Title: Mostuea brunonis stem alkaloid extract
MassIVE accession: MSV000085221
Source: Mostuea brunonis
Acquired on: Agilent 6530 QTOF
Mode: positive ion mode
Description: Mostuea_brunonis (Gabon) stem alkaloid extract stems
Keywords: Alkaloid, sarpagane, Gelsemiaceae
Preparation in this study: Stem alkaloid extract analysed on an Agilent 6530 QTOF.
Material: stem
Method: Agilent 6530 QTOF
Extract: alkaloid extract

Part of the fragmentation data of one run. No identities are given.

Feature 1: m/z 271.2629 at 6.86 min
- 115.0508 38
- 115.0788 13
- 115.9537 5
- 126.0427 100
- 128.1341 7
- 153.0700 16
- 154.0637 54
- 157.8112 14
- 183.1785 15
- 214.8520 17
- 223.1074 6
- 224.8016 7
- 251.9066 6

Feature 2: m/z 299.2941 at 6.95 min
- 108.0839 46
- 117.1171 8
- 125.9698 100
- 196.8801 5
- 197.8603 29
- 223.9018 5
- 226.9583 19
- 256.7419 27

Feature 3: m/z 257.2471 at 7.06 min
- 128.0598 21
- 140.0638 100
- 140.1221 10
- 142.9490 12
- 142.9832 5
- 143.0644 6
- 181.0713 27
- 254.0710 7

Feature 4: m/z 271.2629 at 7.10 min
- 101.0997 37
- 105.0606 11
- 106.0772 63
- 109.0968 67
- 121.0941 100
- 136.9782 35
- 156.0455 10
- 166.9361 22
- 166.9621 12
- 167.0229 6
- 170.9671 5
- 188.9731 5
- 191.1896 18
- 191.2195 12
- 196.9451 5
- 212.9396 68
- 221.2086 10
- 255.0076 24

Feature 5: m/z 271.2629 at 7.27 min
- 111.1049 56
- 117.0925 35
- 145.1148 35
- 145.1365 20
- 147.9045 5
- 152.9143 28
- 157.0983 34
- 166.0235 23
- 174.2011 5
- 180.0504 31
- 201.9996 29
- 204.9747 6
- 212.0033 11
- 212.9452 100
- 213.0215 10
- 213.1645 5
- 221.0861 5
- 229.9461 10
- 229.9916 8
- 257.2123 5
- 265.0422 10

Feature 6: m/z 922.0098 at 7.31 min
- 201.0961 49
- 205.8986 27
- 246.0434 51
- 278.1904 53
- 317.8128 15
- 322.8322 49
- 375.7058 48
- 399.2035 45
- 399.3298 15
- 434.9902 28
- 481.4509 44
- 554.5364 18
- 565.9657 75
- 570.3240 32
- 660.9820 100
- 678.9634 18
- 682.0774 37
- 714.0584 16
- 767.3188 54
- 791.9786 71
- 799.9653 21
- 846.7873 37
- 892.7365 45
- 921.9994 28

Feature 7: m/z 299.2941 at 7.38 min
- 139.0562 35
- 145.1689 7
- 148.0443 10
- 154.8857 33
- 154.9367 4
- 170.8578 100
- 170.9143 16
- 170.9787 6
- 181.0730 7
- 209.1062 28
- 236.1645 11
- 245.1419 11

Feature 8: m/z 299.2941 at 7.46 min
- 123.8916 50
- 123.9262 17
- 123.9620 10
- 145.1262 100
- 145.9913 9
- 186.0104 15
- 186.0442 7
- 195.0039 35
- 195.0610 47
- 195.8867 10
- 206.8163 43
- 206.9177 6
- 226.0060 12
- 231.2808 5

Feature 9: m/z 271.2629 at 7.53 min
- 103.0716 49
- 104.0473 65
- 109.0998 35
- 118.0669 72
- 122.0971 47
- 122.1345 6
- 124.0822 100
- 134.9150 6
- 143.0106 76
- 143.0557 14
- 151.8611 9
- 183.0919 60
- 183.1296 16
- 184.0320 6
- 184.9000 21
- 184.9464 7
- 185.9393 42
- 193.1392 6
- 208.0304 10
- 211.9326 21
- 256.0310 6

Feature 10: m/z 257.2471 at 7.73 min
- 115.0491 24
- 115.0805 7
- 121.9514 33
- 131.0928 100
- 149.0526 19
- 171.8639 11
- 172.8642 11
- 176.9026 33
- 182.1092 7
- 199.1470 36
- 199.2316 6
- 208.2447 8
- 224.9301 17
- 231.8537 13

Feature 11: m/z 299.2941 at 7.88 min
- 103.0691 54
- 103.0924 17
- 106.0785 60
- 106.1255 11
- 106.1380 12
- 116.9054 20
- 116.9303 10
- 137.0229 17
- 137.0643 13
- 152.1867 7
- 163.1817 10
- 177.8475 10
- 210.8420 14
- 211.0362 100
- 211.0907 7
- 213.8631 28
- 286.7357 16

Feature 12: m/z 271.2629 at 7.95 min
- 100.0732 36
- 100.1176 6
- 103.0777 100
- 105.0646 9
- 105.9023 5
- 107.0838 18
- 111.0429 16
- 135.1203 32
- 145.1010 35
- 145.1317 9
- 159.9455 60
- 175.1518 17
- 176.9791 5
- 201.0674 22
- 201.1972 7
- 211.9427 39
- 211.9808 13
- 229.8295 15
- 229.8667 8
- 241.0613 6
- 255.1280 15

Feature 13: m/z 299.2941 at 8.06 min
- 149.1328 29
- 175.9123 100
- 176.0066 7
- 185.9675 13
- 194.8726 41
- 259.2238 30
- 259.2852 5

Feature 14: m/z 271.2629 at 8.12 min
- 100.0885 5
- 107.0820 100
- 107.1146 26
- 111.0754 40
- 111.1110 9
- 127.0678 37
- 142.9365 50
- 143.9459 50
- 143.9900 11
- 154.0720 18
- 154.8899 12
- 157.9130 22
- 186.9352 16
- 186.9694 5
- 204.0935 8
- 216.8544 49
- 235.8999 9
- 238.8654 11
- 257.0087 5

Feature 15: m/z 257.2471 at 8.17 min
- 120.7051 53
- 146.2611 34
- 214.8096 21
- 229.6055 100

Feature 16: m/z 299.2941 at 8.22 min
- 103.0716 47
- 117.0637 100
- 117.1423 5
- 184.0110 5
- 191.2061 10
- 195.0643 9

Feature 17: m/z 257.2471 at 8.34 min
- 104.9800 100
- 134.8612 23
- 199.8103 5
- 201.9000 13
- 201.9413 8
- 202.9913 13
- 212.8845 9
- 239.9188 15

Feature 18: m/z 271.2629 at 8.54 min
- 102.0502 32
- 103.0753 10
- 107.0865 46
- 110.1034 31
- 121.0938 100
- 121.1288 22
- 129.0430 5
- 131.1122 35
- 153.0927 40
- 153.1342 10
- 157.0537 34
- 184.8921 15
- 187.9594 34
- 188.0513 8
- 189.0954 45
- 193.9723 6
- 211.9507 30
- 211.9879 9
- 212.9396 42
- 217.8333 8
- 226.9676 33
- 227.0458 7

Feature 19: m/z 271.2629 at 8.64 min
- 115.9421 33
- 142.9380 69
- 143.9488 100
- 184.8885 36
- 205.2552 21
- 208.7953 13
- 211.9362 15
- 242.1266 64
- 262.2267 16

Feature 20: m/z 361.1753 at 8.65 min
- 100.0820 22
- 106.0654 11
- 110.0952 27
- 116.0474 31
- 122.0967 15
- 124.0777 10
- 128.9638 18
- 133.0536 14
- 133.0944 17
- 140.0685 27
- 140.1112 15
- 146.0606 14
- 148.0352 22
- 149.0514 12
- 150.0512 10
- 152.0975 13
- 162.0535 69
- 168.1044 12
- 169.1039 13
- 182.1155 18
- 184.0564 21
- 186.0518 17
- 190.0554 11
- 204.0606 12
- 231.1050 19
- 255.1018 11
- 287.1498 19
- 301.1194 100

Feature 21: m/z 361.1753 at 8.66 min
- 103.0491 20
- 104.0514 48
- 106.0641 44
- 108.0484 18
- 108.0783 37
- 115.0561 60
- 116.0458 32
- 117.0558 26
- 118.0649 100
- 121.0452 18
- 128.0496 43
- 128.1082 8
- 130.0670 19
- 132.0457 73
- 135.0303 30
- 144.0423 71
- 145.9687 9
- 146.0390 20
- 146.0941 13
- 148.0368 84
- 149.0419 27
- 151.0543 17
- 168.0626 41
- 182.0588 19
- 184.0753 14
- 213.0616 16
- 221.0673 25
- 282.2557 7

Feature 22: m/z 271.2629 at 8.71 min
- 115.0739 6
- 115.9329 20
- 115.9666 5
- 116.0349 4
- 117.0926 100
- 149.0900 28
- 154.0702 13
- 168.8624 12
- 175.8711 12
- 212.9371 13
- 227.9922 23
- 253.9039 7

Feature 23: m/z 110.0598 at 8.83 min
- 105.0870 100

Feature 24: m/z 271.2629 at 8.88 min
- 109.1048 100
- 121.1040 15
- 121.1506 7
- 142.9523 13
- 155.1213 9
- 166.9230 6
- 184.0432 18
- 184.0914 12
- 204.0690 23
- 211.9576 37
- 220.9919 6
- 260.2430 6
- 264.9961 7

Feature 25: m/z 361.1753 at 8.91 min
- 104.0553 95
- 106.0279 77
- 107.0428 72
- 108.0871 51
- 115.0524 39
- 116.0468 92
- 117.0651 59
- 120.0747 19
- 127.0482 81
- 128.0556 38
- 131.0459 11
- 132.0443 12
- 139.0563 28
- 144.0405 53
- 144.0785 15
- 146.0591 45
- 146.0904 21
- 147.0600 10
- 148.0337 19
- 148.0730 9
- 154.0632 61
- 161.0446 42
- 170.0825 27
- 172.0421 100
- 172.0849 19
- 183.0699 17
- 186.0526 24
- 188.8748 25

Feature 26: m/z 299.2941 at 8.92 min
- 103.0737 51
- 103.1152 10
- 110.0565 29
- 116.0426 24
- 116.1035 4
- 116.1284 4
- 135.0185 21
- 139.9764 6
- 159.0596 4
- 169.9217 4
- 186.8706 4
- 190.9908 33
- 194.2380 7
- 202.0836 14
- 219.1283 4
- 255.1147 100
- 255.1901 11
- 255.2659 4

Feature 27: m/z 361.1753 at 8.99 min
- 107.0815 17
- 110.0951 16
- 112.0768 13
- 120.0368 12
- 121.0238 16
- 121.0829 18
- 123.0994 13
- 133.0477 12
- 140.0648 11
- 140.1036 15
- 144.0445 24
- 144.0721 15
- 147.1018 26
- 148.0391 43
- 162.0577 100
- 183.0521 27
- 186.0558 10
- 201.0602 9
- 202.0866 13
- 204.0801 12
- 208.0780 40
- 208.1150 8
- 223.0912 11
- 301.1164 74
- 302.1235 16
- 302.1967 7
- 330.1626 8
- 332.1653 8

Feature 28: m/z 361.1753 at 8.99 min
- 100.0729 35
- 122.0653 25
- 127.0483 23
- 131.0621 25
- 133.0668 31
- 134.0575 42
- 140.0652 23
- 141.0856 45
- 144.0465 45
- 145.0444 31
- 148.0329 100
- 148.0660 43
- 149.0400 75
- 152.1026 30
- 153.0516 22
- 153.1078 18
- 163.0468 26
- 166.0810 31
- 174.0507 61
- 182.0561 37
- 183.0498 26
- 196.0729 41
- 197.0836 25
- 202.0871 58
- 214.0493 21
- 226.0860 21
- 237.0924 20
- 239.8736 55

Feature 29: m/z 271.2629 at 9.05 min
- 103.0696 27
- 105.0680 68
- 105.1155 6
- 111.0725 24
- 115.9341 9
- 115.9656 7
- 117.0887 100
- 134.9246 5
- 137.9160 4
- 168.8791 4
- 186.9581 4
- 211.9420 35
- 211.9898 8
- 220.0663 14
- 228.9468 41
- 231.1581 3
- 269.1779 15
- 269.2242 6

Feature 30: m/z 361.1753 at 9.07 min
- 110.0573 28
- 111.0573 15
- 126.0582 11
- 127.0558 16
- 135.1154 10
- 140.0645 18
- 141.0638 11
- 144.0418 18
- 148.0347 45
- 149.0759 20
- 151.1766 14
- 152.0655 13
- 152.1008 24
- 161.0453 17
- 168.0993 16
- 172.8741 10
- 174.0491 27
- 182.1209 35
- 199.0608 32
- 202.0856 20
- 204.0639 10
- 214.1208 31
- 241.0984 11
- 245.1311 21
- 258.0794 12
- 285.1876 15
- 301.1182 100
- 330.1547 16
